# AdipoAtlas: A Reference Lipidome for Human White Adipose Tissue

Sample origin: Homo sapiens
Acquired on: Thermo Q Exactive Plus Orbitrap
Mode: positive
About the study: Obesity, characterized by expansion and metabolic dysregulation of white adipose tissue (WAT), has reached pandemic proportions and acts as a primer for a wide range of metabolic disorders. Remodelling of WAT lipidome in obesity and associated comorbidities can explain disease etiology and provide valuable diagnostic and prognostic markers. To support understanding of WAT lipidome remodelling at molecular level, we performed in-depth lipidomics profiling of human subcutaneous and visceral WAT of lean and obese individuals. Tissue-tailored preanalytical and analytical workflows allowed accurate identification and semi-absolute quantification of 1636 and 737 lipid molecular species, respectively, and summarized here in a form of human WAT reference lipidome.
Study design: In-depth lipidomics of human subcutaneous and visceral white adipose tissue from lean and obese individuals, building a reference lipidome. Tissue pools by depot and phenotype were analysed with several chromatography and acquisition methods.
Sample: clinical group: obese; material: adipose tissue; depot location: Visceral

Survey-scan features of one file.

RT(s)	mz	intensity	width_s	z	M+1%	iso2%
755	180.124	1.2e6	50	1	9	11
755	183.088	5.1e5	77	-	-	-
755	184.108	2.7e5	63	-	-	-
755	210.135	2.5e5	27	-	-	-
755	187.098	2.1e5	14	-	-	-
755	167.129	1.6e6	77	-	-	-
755	194.140	1.0e6	32	1	11	-
755	155.129	8.6e5	77	-	-	-
755	152.118	8.3e5	50	-	-	-
755	169.145	5.8e5	48	-	-	-
755	181.145	4.9e5	27	-	-	-
755	196.156	4.0e5	23	-	-	-
755	193.145	3.0e5	12	-	-	-
755	247.166	2.9e5	40	-	-	-
755	166.134	2.4e5	29	-	-	-
756	191.129	5.0e5	77	-	-	-
756	235.166	3.1e5	46	-	-	-
756	260.162	2.7e5	29	-	-	-
759	214.084	5.0e5	15	-	-	-
762	214.095	3.8e5	6	-	-	-
762	276.196	2.7e5	19	-	-	-
763	156.077	1.7e6	2	-	-	-
763	179.093	1.1e6	73	-	-	-
763	153.077	7.1e5	3	-	-	-
763	182.092	2.7e5	108	-	-	-
764	187.098	2.1e5	6	-	-	-
766	276.196	2.3e5	4	-	-	-
767	168.077	2.3e5	98	-	-	-
772	214.095	3.8e5	8	-	-	-
772	214.084	4.5e5	24	-	-	-
774	276.196	2.6e5	7	-	-	-
775	165.077	9.9e5	72	-	-	-
775	175.098	9.1e5	19	-	-	-
775	154.097	7.7e5	91	-	-	-
775	156.113	3.6e5	89	-	-	-
775	173.082	2.6e5	22	-	-	-
775	233.151	6.6e5	50	1	15	-
775	152.101	3.8e5	10	-	-	-
775	193.108	3.8e5	48	-	-	-
775	155.093	3.4e5	77	-	-	-
775	200.093	3.1e5	22	-	-	-
775	222.135	3.1e5	10	-	-	-
776	214.095	3.9e5	16	-	-	-
776	276.196	2.1e5	3	-	-	-
779	276.196	2.4e5	3	-	-	-
781	169.108	8.7e5	71	-	-	-
781	160.087	2.2e5	4	-	-	-
785	214.085	4.5e5	25	-	-	-
787	194.104	3.5e5	91	-	-	-
787	242.115	2.6e5	16	-	-	-
787	187.098	2.3e5	7	-	-	-
788	170.027	3.0e5	119	-	-	-
789	214.095	3.6e5	15	-	-	-
790	276.196	2.4e5	11	-	-	-
791	170.092	2.0e5	44	-	-	-
791	178.109	2.2e6	72	-	-	-
791	190.109	2.1e6	77	-	-	-
791	192.124	2.1e6	91	-	-	-
791	176.093	1.7e6	77	-	-	-
791	177.113	1.2e6	77	-	-	-
791	167.093	9.8e5	91	-	-	-
791	188.093	8.0e5	31	1	9	-
791	229.120	7.3e5	7	-	-	-
791	206.104	5.3e5	40	-	-	-
791	216.124	5.3e5	61	-	-	-
791	215.104	4.8e5	31	-	-	-
791	205.120	4.5e5	77	-	-	-
791	243.135	4.4e5	27	-	-	-
791	150.103	4.0e5	27	-	-	-
791	258.146	3.9e5	46	-	-	-
791	270.146	3.9e5	6	-	-	-
791	162.103	3.6e5	62	-	-	-
791	220.119	3.5e5	27	-	-	-
791	214.108	2.9e5	9	-	-	-
791	187.098	2.9e5	6	-	-	-
791	257.151	2.8e5	3	-	-	-
791	191.093	2.6e5	27	-	-	-
791	268.130	2.2e5	6	-	-	-
791	162.077	2.2e5	13	-	-	-
791	255.135	2.1e5	5	-	-	-
791	204.088	2.0e5	18	-	-	-
793	177.077	2.8e5	77	-	-	-
793	192.088	2.6e5	62	-	-	-
793	233.114	2.5e5	29	-	-	-
793	223.119	2.2e5	6	-	-	-
793	181.108	6.9e5	103	-	-	-
793	164.093	6.3e5	91	-	-	-
793	245.151	4.1e5	62	-	-	-
793	164.101	3.7e5	21	-	-	-
793	256.130	3.3e5	12	-	-	-
793	168.113	3.3e5	39	-	-	-
793	230.140	2.2e5	46	-	-	-
793	274.177	2.1e5	40	-	-	-
794	208.156	5.1e5	76	-	-	-
794	166.097	3.4e5	77	-	-	-
795	193.145	2.7e5	4	-	-	-
795	276.196	2.2e5	6	-	-	-
796	214.084	4.5e5	7	-	-	-
798	193.145	2.4e5	3	-	-	-
798	179.112	2.4e5	30	-	-	-
801	178.109	1.9e6	30	-	-	-
801	214.084	5.3e5	6	-	-	-
801	218.140	4.5e5	39	-	-	-
801	187.098	2.3e5	7	-	-	-
802	214.084	4.6e5	17	-	-	-
802	214.095	3.6e5	4	-	-	-
802	171.102	2.1e5	16	-	-	-
803	164.082	2.2e5	27	-	-	-
804	232.119	4.1e5	265	-	-	-
804	223.064	2.1e5	12	-	-	-
804	214.085	3.6e5	3	-	-	-
806	204.124	1.3e6	91	-	-	-
806	202.109	9.7e5	49	-	-	-
806	189.113	5.1e5	49	-	-	-
806	208.119	5.0e5	76	-	-	-
806	203.104	4.5e5	45	-	-	-
806	244.130	2.9e5	45	-	-	-
806	228.124	2.8e5	11	-	-	-
806	214.108	2.7e5	11	-	-	-
806	241.120	2.7e5	10	-	-	-
806	174.078	2.7e5	21	-	-	-
806	218.104	2.5e5	62	-	-	-
806	247.130	2.5e5	14	-	-	-
806	173.082	2.4e5	24	-	-	-
806	227.104	2.3e5	15	-	-	-
806	297.157	2.2e5	13	-	-	-
806	187.098	2.1e5	5	-	-	-
806	195.088	2.0e5	73	-	-	-
806	191.112	2.0e5	27	-	-	-
808	177.055	1.0e6	149	-	-	-
809	276.196	2.7e5	73	-	-	-
811	158.154	1.5e6	101	-	-	-
813	193.145	2.5e5	4	-	-	-
815	214.095	4.4e5	15	-	-	-
815	187.098	2.0e5	9	-	-	-
818	214.084	4.6e5	5	-	-	-
821	214.085	3.8e5	6	-	-	-
822	214.095	3.6e5	8	-	-	-
823	214.084	4.4e5	6	-	-	-
824	158.154	1.5e6	9	-	-	-
825	214.095	4.6e5	8	-	-	-
825	214.084	4.5e5	9	-	-	-
826	166.109	2.8e5	4	-	-	-
826	214.108	2.5e5	21	-	-	-
826	173.082	2.3e5	4	-	-	-
827	152.101	3.1e5	9	-	-	-
827	198.996	2.1e5	5	-	-	-
828	214.095	4.2e5	9	-	-	-
829	171.102	2.2e5	5	-	-	-
831	171.149	7.3e5	151	-	-	-
831	171.102	2.1e5	16	-	-	-
832	158.154	1.4e6	12	-	-	-
833	158.978	6.7e5	27	-	-	-
835	153.113	2.4e6	8	-	-	-
835	152.101	2.6e5	11	-	-	-
838	218.009	2.7e5	25	-	-	-
838	153.113	1.9e6	3	-	-	-
839	178.109	1.5e6	13	-	-	-
839	214.084	4.5e5	23	-	-	-
839	199.039	2.4e6	59	-	-	-
840	161.968	1.0e6	19	-	-	-
841	183.062	1.6e6	29	-	-	-
841	198.997	2.5e5	12	-	-	-
843	214.095	3.9e5	12	-	-	-
845	162.969	1.5e6	7	-	-	-
845	199.039	2.3e6	5	-	-	-
845	233.915	2.6e5	40	-	-	-
846	202.994	2.1e6	23	-	-	-
846	201.002	2.1e5	10	-	-	-
846	193.145	2.1e5	4	-	-	-
846	206.140	4.7e5	3	-	-	-
846	170.027	2.6e5	26	-	-	-
847	214.095	4.1e5	2	-	-	-
849	153.113	1.5e6	3	-	-	-
849	214.085	4.2e5	9	-	-	-
851	187.004	3.5e5	7	-	-	-
852	202.994	2.5e6	7	-	-	-
852	183.062	2.0e6	19	-	-	-
852	153.114	1.5e6	3	-	-	-
853	223.096	5.9e5	40	-	-	-
853	214.095	3.9e5	10	-	-	-
853	218.009	3.6e5	16	-	-	-
854	178.109	1.2e6	6	-	-	-
855	170.027	2.5e5	11	-	-	-
855	164.967	6.9e5	34	-	-	-
856	158.154	1.6e6	12	-	-	-
856	198.996	2.7e5	17	-	-	-
856	198.997	2.6e5	23	-	-	-
859	179.978	4.4e5	35	-	-	-
859	218.009	3.7e5	4	-	-	-
860	165.114	1.8e6	7	-	-	-
860	206.140	5.2e5	7	-	-	-
860	152.101	2.6e5	9	-	-	-
861	201.002	2.1e5	5	-	-	-
862	177.981	2.5e6	3	-	-	-
862	176.023	1.1e6	33	-	-	-
862	214.095	4.2e5	10	-	-	-
862	218.009	3.8e5	5	-	-	-
863	170.027	2.4e5	5	-	-	-
863	162.969	1.4e6	3	-	-	-
865	201.002	2.2e5	6	-	-	-
866	153.114	2.1e6	5	-	-	-
866	214.095	5.4e5	19	-	-	-
866	199.006	3.5e5	59	-	-	-
866	165.114	1.9e6	6	-	-	-
866	202.013	3.4e5	49	-	-	-
868	162.969	1.6e6	13	-	-	-
868	164.967	7.8e5	11	-	-	-
870	199.039	2.6e6	7	-	-	-
870	183.061	1.6e6	14	-	-	-
870	161.968	1.3e6	8	-	-	-
872	177.981	2.6e6	9	-	-	-
872	153.113	1.6e6	3	-	-	-
872	198.996	2.9e5	24	-	-	-
873	201.002	2.3e5	4	-	-	-
874	165.114	2.3e6	2	-	-	-
874	192.124	1.5e6	2	-	-	-
874	167.129	1.4e6	2	1	9	-
874	204.124	9.2e5	2	1	10	-
874	194.140	8.6e5	2	-	-	-
874	217.120	7.1e5	2	1	9	-
874	206.140	6.9e5	2	-	-	-
874	155.129	6.8e5	2	-	-	-
874	179.129	6.7e5	3	-	-	-
874	202.109	6.5e5	3	-	-	-
874	231.135	6.2e5	2	-	-	-
874	233.151	5.2e5	2	-	-	-
874	169.145	3.7e5	2	-	-	-
874	243.135	3.6e5	3	-	-	-
874	189.113	3.4e5	3	-	-	-
874	205.120	3.3e5	2	-	-	-
874	221.151	2.9e5	2	-	-	-
874	218.140	2.9e5	2	-	-	-
874	154.134	2.7e5	2	-	-	-
874	152.101	2.6e5	3	-	-	-
874	166.109	2.4e5	8	-	-	-
874	199.005	2.3e5	32	-	-	-
874	214.108	2.1e5	3	-	-	-
874	235.166	2.1e5	4	-	-	-
874	164.101	2.1e5	3	-	-	-
875	201.002	2.6e5	10	-	-	-
876	161.968	1.4e6	6	-	-	-
876	218.009	3.8e5	9	-	-	-
877	165.114	1.9e6	12	-	-	-
877	158.154	1.4e6	6	-	-	-
877	206.140	6.6e5	5	-	-	-
877	152.118	5.3e5	5	-	-	-
877	208.156	3.5e5	2	-	-	-
877	191.129	2.8e5	5	-	-	-
877	193.145	2.2e5	8	-	-	-
877	247.166	2.2e5	5	-	-	-
877	213.020	2.2e5	6	-	-	-
878	183.062	1.6e6	2	-	-	-
878	223.096	5.5e5	37	-	-	-
878	198.997	3.3e5	9	-	-	-
880	168.113	2.3e5	5	-	-	-
880	184.003	4.4e5	55	-	-	-
881	183.061	1.7e6	4	-	-	-
882	218.009	3.4e5	2	-	-	-
883	214.084	5.6e5	15	-	-	-
884	183.061	1.7e6	4	-	-	-
884	153.113	1.6e6	7	-	-	-
885	218.009	3.7e5	8	-	-	-
887	177.055	9.3e5	17	-	-	-
888	183.061	1.8e6	11	-	-	-
888	210.058	1.1e6	196	-	-	-
889	162.969	1.7e6	12	-	-	-
890	165.113	1.1e6	4	-	-	-
891	214.084	5.4e5	17	-	-	-
892	156.077	5.8e5	3	-	-	-
892	170.027	2.8e5	33	-	-	-
892	153.113	1.9e6	11	-	-	-
892	206.140	5.3e5	13	-	-	-
896	218.009	3.2e5	7	-	-	-
899	159.030	3.4e5	143	-	-	-
900	158.154	1.4e6	2	-	-	-
